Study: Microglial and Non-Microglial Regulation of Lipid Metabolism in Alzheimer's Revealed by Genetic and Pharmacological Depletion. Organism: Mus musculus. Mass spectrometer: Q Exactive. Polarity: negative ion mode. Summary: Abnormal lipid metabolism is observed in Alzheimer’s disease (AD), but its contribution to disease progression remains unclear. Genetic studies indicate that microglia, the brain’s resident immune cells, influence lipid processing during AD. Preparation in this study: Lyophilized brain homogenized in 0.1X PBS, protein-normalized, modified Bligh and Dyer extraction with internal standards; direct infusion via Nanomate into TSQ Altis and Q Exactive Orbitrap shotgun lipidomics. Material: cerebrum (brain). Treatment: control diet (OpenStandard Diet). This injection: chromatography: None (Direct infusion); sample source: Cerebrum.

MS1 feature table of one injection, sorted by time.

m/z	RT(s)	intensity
751.434	8	5.8e4
974.925	8	5.7e4
866.929	8	5.7e4
716.939	8	5.6e4
625.941	8	5.6e4
616.956	8	5.6e4
956.919	8	5.5e4
710.431	8	5.4e4
760.439	8	5.4e4
952.833	8	5.4e4
843.431	8	5.3e4
765.938	8	5.2e4
807.937	8	5.2e4
907.929	8	5.2e4
550.956	8	5.1e4
967.921	8	5.1e4
652.448	8	5.1e4
856.926	8	5.0e4
924.929	8	5.0e4
868.429	8	4.9e4
880.942	8	4.9e4
826.431	8	4.9e4
882.933	8	4.7e4
701.439	8	4.6e4
641.945	8	4.6e4
659.448	8	4.6e4
766.937	8	4.6e4
832.937	8	4.6e4
600.943	8	4.5e4
575.945	8	4.5e4
926.424	8	4.5e4
823.932	8	4.5e4
906.924	8	4.4e4
556.965	8	4.3e4
722.949	8	4.3e4
832.511	8	4.2e4
901.425	8	4.2e4
615.947	8	4.2e4
920.843	8	4.2e4
552.455	8	4.1e4
785.438	8	4.1e4
756.379	8	4.1e4
801.433	8	4.0e4
568.449	8	4.0e4
622.956	8	4.0e4
666.944	8	3.9e4
626.453	8	3.9e4
859.428	8	3.8e4
672.953	8	3.8e4
849.936	8	3.8e4
656.958	8	3.7e4
565.951	8	3.7e4
760.510	8	3.6e4
772.947	8	3.6e4
583.950	8	3.6e4
916.926	8	3.5e4
976.420	8	3.4e4
756.934	8	3.4e4
988.926	8	3.4e4
930.939	8	3.3e4
748.937	8	3.3e4
966.919	8	3.3e4
799.938	8	3.3e4
798.934	8	3.2e4
788.940	8	3.2e4
692.443	8	3.2e4
808.547	8	3.2e4
951.422	8	3.2e4
884.426	8	3.1e4
873.930	8	3.1e4
688.946	8	3.0e4
835.435	8	3.0e4
606.962	8	3.0e4
619.413	8	3.0e4
558.962	8	2.9e4
623.350	8	2.9e4
591.948	8	2.9e4
809.434	8	2.9e4
806.931	8	2.9e4
932.927	8	2.9e4
898.929	8	2.9e4
965.925	8	2.8e4
573.328	8	2.8e4
698.952	8	2.8e4
909.423	8	2.8e4
738.944	8	2.7e4
673.942	8	2.7e4
959.420	8	2.7e4
915.928	8	2.7e4
822.944	8	2.7e4
742.440	8	2.7e4
848.931	8	2.6e4
557.954	8	2.6e4
609.450	8	2.5e4
664.346	8	2.5e4
909.546	8	2.5e4
784.434	8	2.5e4
892.430	8	2.5e4
658.380	8	2.5e4
857.465	8	2.5e4
931.923	8	2.3e4
786.848	8	2.3e4
601.320	8	2.3e4
934.423	8	2.3e4
906.631	8	2.3e4
648.944	8	2.3e4
970.936	8	2.2e4
918.426	8	2.2e4
949.924	8	2.2e4
904.615	8	2.2e4
572.959	8	2.2e4
822.575	8	2.2e4
968.423	8	2.1e4
784.546	8	2.1e4
881.934	8	2.1e4
715.267	8	2.1e4
792.438	8	2.1e4
761.992	8	2.1e4
923.927	8	2.0e4
603.249	8	2.0e4
714.942	8	2.0e4
948.926	8	2.0e4
806.495	8	2.0e4
575.442	8	2.0e4
617.354	8	2.0e4
723.939	8	2.0e4
922.938	8	2.0e4
993.421	8	1.9e4
872.939	8	1.9e4
992.418	8	1.9e4
942.425	8	1.9e4
698.939	8	1.9e4
565.961	8	1.9e4
936.935	8	1.8e4
814.937	8	1.8e4
560.588	8	1.7e4
656.941	8	1.7e4
706.937	8	1.7e4
938.930	8	1.7e4
648.955	8	1.7e4
973.924	8	1.6e4
736.483	8	1.5e4
602.316	8	6.8e4
889.624	8	6.7e4
837.534	8	4.2e4
750.541	8	3.7e4
804.515	8	3.5e4
865.499	8	2.7e4
878.600	8	2.6e4
701.510	8	2.3e4
878.494	8	2.2e4
722.511	8	1.9e4
629.372	8	1.8e4
830.531	8	1.5e4
769.499	8	1.4e4
634.335	8	1.4e4
812.533	8	1.2e4
771.390	8	1.1e4
632.327	8	9.6e3
827.453	9	7.5e3
967.921	12	1.8e4
775.931	13	6.0e4
850.926	13	4.9e4
867.928	13	4.1e4
900.923	13	3.9e4
892.926	13	3.8e4
925.922	13	3.7e4
882.525	13	3.5e4
908.921	13	3.2e4
619.413	13	3.0e4
758.933	13	2.8e4
746.510	13	2.8e4
917.924	13	2.8e4
567.957	13	2.8e4
815.935	13	2.7e4
933.920	13	2.6e4
762.505	13	2.3e4
659.547	13	2.2e4
761.513	13	2.0e4
818.433	13	1.9e4
550.956	13	1.8e4
956.919	13	1.8e4
593.285	13	1.8e4
601.320	13	1.7e4
592.404	13	1.7e4
733.934	13	1.7e4
810.436	13	1.6e4
658.379	13	1.5e4
723.454	13	1.5e4
797.530	13	1.3e4
737.491	13	1.3e4
901.425	13	1.3e4
809.429	13	1.2e4
738.501	13	1.2e4
681.471	13	1.1e4
970.937	13	1.1e4
852.573	13	1.1e4
982.925	13	1.0e4
674.482	13	9.9e3
886.604	13	9.4e3
887.475	13	9.1e3
725.935	13	8.5e4
674.949	13	7.9e4
792.933	13	7.7e4
700.936	13	6.5e4
610.449	13	6.4e4
580.961	13	5.9e4
658.946	13	5.5e4
660.446	13	5.4e4
575.954	13	5.4e4
875.925	13	5.3e4
635.447	13	5.1e4
690.942	13	5.1e4
952.833	13	5.0e4
790.936	13	5.0e4
590.949	13	5.0e4
740.939	13	4.8e4
724.946	13	4.6e4
693.442	13	4.5e4
630.958	13	4.3e4
809.934	13	4.1e4
707.944	13	3.8e4
607.951	13	3.7e4
886.841	13	3.7e4
780.948	13	3.5e4
599.954	13	3.5e4
840.932	13	3.5e4
650.950	13	3.4e4
708.944	13	3.4e4
730.951	13	3.3e4
824.937	13	3.3e4
602.451	13	3.2e4
558.952	13	3.2e4
618.445	13	3.0e4
582.952	13	3.0e4
566.959	13	2.9e4
560.452	13	2.9e4
924.930	13	2.9e4
625.941	13	2.8e4
733.943	13	2.8e4
990.921	13	2.6e4
715.941	13	2.6e4
776.434	13	2.6e4
782.940	13	2.6e4
756.933	13	2.5e4
856.926	13	2.5e4
940.925	13	2.5e4
760.439	13	2.4e4
552.455	13	2.4e4
726.436	13	2.4e4
757.941	13	2.3e4
865.933	13	2.3e4
672.953	13	2.2e4
610.279	13	2.2e4
615.947	13	2.2e4
616.956	13	2.2e4
874.931	13	2.2e4
666.953	13	2.1e4
749.944	13	2.0e4
556.964	13	2.0e4
806.930	13	1.9e4
880.940	13	1.9e4
676.439	13	1.8e4
765.939	13	1.8e4
807.937	13	1.8e4
568.449	13	1.8e4
622.955	13	1.8e4
656.959	13	1.7e4
823.932	13	1.7e4
832.936	13	1.7e4
906.923	13	1.6e4
772.946	13	1.6e4
859.426	13	1.6e4
786.848	13	1.5e4
749.993	13	1.5e4
936.934	13	1.5e4
748.937	13	1.5e4
799.938	13	1.4e4
557.954	13	1.4e4
573.957	13	1.4e4
930.937	13	1.4e4
830.944	13	1.4e4
888.933	13	1.3e4
651.441	13	1.3e4
723.261	13	1.3e4
899.931	13	1.3e4
798.936	13	1.3e4
898.929	13	1.3e4
601.455	13	1.3e4
642.447	13	1.3e4
822.942	13	1.2e4
615.958	13	1.1e4
572.959	13	1.1e4
788.941	13	1.1e4
838.937	13	1.0e4
759.439	13	1.0e4
565.951	13	1.0e4
980.934	13	9.3e3
553.184	13	9.0e3
823.579	13	8.9e3
870.943	13	8.5e3
949.924	13	8.3e3
551.953	14	8.6e4
759.937	14	8.4e4
574.955	14	8.4e4
651.946	14	8.3e4
567.948	14	7.4e4
817.931	14	7.3e4
750.933	14	7.2e4
734.939	14	7.0e4
800.930	14	6.5e4
825.928	14	6.2e4
842.929	14	6.2e4
675.939	14	5.7e4
643.444	14	5.6e4
650.940	14	5.4e4
784.935	14	5.3e4
585.451	14	5.0e4
640.945	14	4.8e4
685.444	14	4.7e4
808.929	14	4.6e4
608.949	14	4.6e4
600.953	14	4.5e4
680.954	14	4.5e4
602.316	14	4.4e4
710.443	14	4.3e4
758.940	14	4.2e4
577.453	14	4.1e4
833.928	14	4.0e4
743.438	14	4.0e4
768.436	14	3.7e4
683.946	14	3.6e4
649.951	14	3.4e4
628.369	14	3.4e4
611.093	14	3.3e4
783.931	14	3.3e4
633.948	14	3.2e4
890.929	14	3.1e4
793.435	14	3.0e4
583.951	14	2.9e4
732.943	14	2.9e4
774.941	14	2.9e4
891.928	14	2.8e4
575.945	14	2.8e4
713.270	14	2.8e4
665.944	14	2.6e4
920.843	14	2.5e4
958.917	14	2.5e4
551.188	14	2.5e4
679.357	14	2.5e4
606.962	14	2.4e4
826.430	14	2.2e4
701.437	14	2.2e4
751.434	14	2.1e4
801.432	14	2.1e4
593.447	14	2.0e4
573.327	14	2.0e4
843.431	14	1.9e4
659.449	14	1.8e4
698.940	14	1.8e4
974.926	14	1.7e4
821.514	14	1.7e4
852.840	14	1.6e4
868.429	14	1.6e4
849.932	14	1.5e4
591.948	14	1.5e4
558.962	14	1.5e4
893.427	14	1.4e4
909.424	14	1.4e4
736.483	14	1.3e4
614.959	14	1.3e4
761.490	14	1.3e4
848.930	14	1.3e4
918.426	14	1.2e4
645.432	14	1.2e4
934.422	14	1.2e4
601.406	14	1.2e4
624.298	14	1.1e4
656.940	14	1.1e4
724.483	14	1.1e4
719.467	14	1.1e4
608.453	14	9.9e3
840.562	14	9.9e3
873.932	14	9.4e3
573.375	14	9.3e3
600.456	14	9.2e3
727.506	14	9.1e3
792.543	14	8.7e3
712.368	14	8.1e3
861.545	14	8.0e3
931.928	14	7.0e3
686.473	14	9.1e4
838.557	14	8.3e4
973.780	14	8.0e4
794.544	14	7.0e4
580.269	14	6.7e4
608.283	14	6.7e4
709.368	14	6.7e4
832.546	14	5.2e4
811.529	14	4.6e4
